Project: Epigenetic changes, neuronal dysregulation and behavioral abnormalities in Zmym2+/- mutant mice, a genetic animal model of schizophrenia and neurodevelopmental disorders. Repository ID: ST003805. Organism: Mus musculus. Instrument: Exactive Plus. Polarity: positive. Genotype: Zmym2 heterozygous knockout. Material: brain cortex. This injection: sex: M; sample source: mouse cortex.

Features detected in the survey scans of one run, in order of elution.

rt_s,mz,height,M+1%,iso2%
460,236.084,8.3e4,-,-
461,751.572,7.2e4,-,-
461,867.518,1.7e5,77,20
461,911.482,8.7e4,-,-
461,236.059,8.1e4,-,-
461,385.274,5.6e5,28,-
461,889.500,3.5e5,55,17
462,849.507,7.5e4,-,-
463,379.249,1.9e5,-,-
463,361.327,7.5e4,-,-
463,411.275,1.3e5,31,-
463,477.370,1.2e5,-,-
463,640.588,9.0e4,41,-
464,652.516,3.1e5,51,-
465,860.545,2.1e5,60,18
465,337.272,7.3e4,-,-
467,360.324,3.0e5,-,-
467,411.384,3.1e5,26,-
467,474.452,9.0e4,-,-
467,465.392,4.2e5,-,-
467,428.410,1.7e5,25,-
468,700.490,8.4e4,54,-
468,759.931,7.9e4,46,-
468,397.368,2.4e5,29,-
468,433.365,7.6e4,-,-
469,760.432,7.3e4,-,-
469,368.389,2.1e5,17,-
470,507.403,1.1e5,32,-
470,675.544,2.1e5,41,-
473,385.235,2.2e5,-,-
473,444.420,1.5e5,33,-
473,226.952,1.1e5,-,-
474,654.379,8.6e4,-,-
474,697.487,2.1e5,36,-
474,469.329,1.0e5,-,-
475,522.598,3.8e5,38,8
476,413.266,2.3e5,-,-
476,500.468,1.3e5,41,-
477,460.436,3.5e5,29,-
477,443.410,2.2e5,-,-
477,678.475,8.0e4,45,-
477,481.366,1.2e5,33,-
477,474.452,1.1e5,30,-
477,780.529,1.2e5,46,-
478,704.523,7.6e5,41,11
478,726.504,7.5e4,-,-
478,952.466,2.9e5,99,-
478,949.459,1.9e5,102,-
478,938.467,1.1e5,-,-
478,783.929,9.0e4,83,-
478,700.573,7.7e4,-,-
479,941.475,4.4e5,100,-
479,936.520,3.3e5,97,-
479,366.139,2.2e5,15,-
479,930.484,2.1e5,109,-
479,928.007,2.1e5,96,-
479,274.092,1.4e5,-,-
479,794.920,1.1e5,82,-
479,939.504,1.0e5,58,-
479,449.376,9.5e4,-,-
479,1005.946,8.4e4,56,-
479,510.488,8.2e4,-,-
479,292.103,8.0e4,-,-
479,454.156,7.9e4,-,-
479,963.456,1.8e5,107,-
479,960.449,1.7e5,108,-
479,532.470,1.7e5,42,-
479,938.025,7.6e4,-,-
479,772.938,4.9e5,78,-
479,937.524,2.0e5,-,-
479,938.966,9.7e4,-,-
479,1002.938,7.7e4,63,-
479,1006.448,7.8e4,-,-
479,805.911,7.2e4,41,-
480,568.567,7.3e5,42,8
480,939.002,1.2e5,-,-
480,701.559,2.2e5,48,-
480,722.590,1.1e5,-,-
481,721.586,2.3e5,-,-
481,519.439,8.6e4,42,-
482,430.379,1.7e5,45,-
482,429.373,1.5e5,-,-
482,452.363,1.1e5,-,-
483,692.523,4.5e5,47,-
484,723.503,1.0e5,-,-
484,597.489,8.5e4,-,-
484,838.560,7.3e4,52,-
484,728.523,1.4e5,48,-
485,425.399,1.6e5,24,-
485,924.477,2.1e5,52,-
485,523.472,9.5e4,-,-
485,902.495,3.7e5,53,19
485,475.378,1.2e5,-,-
485,738.550,8.7e4,-,-
485,800.519,1.4e5,55,-
485,774.609,7.2e4,-,-
486,719.570,3.2e5,43,14
486,736.492,2.2e5,45,-
486,442.426,8.8e4,-,-
488,434.275,1.2e5,-,-
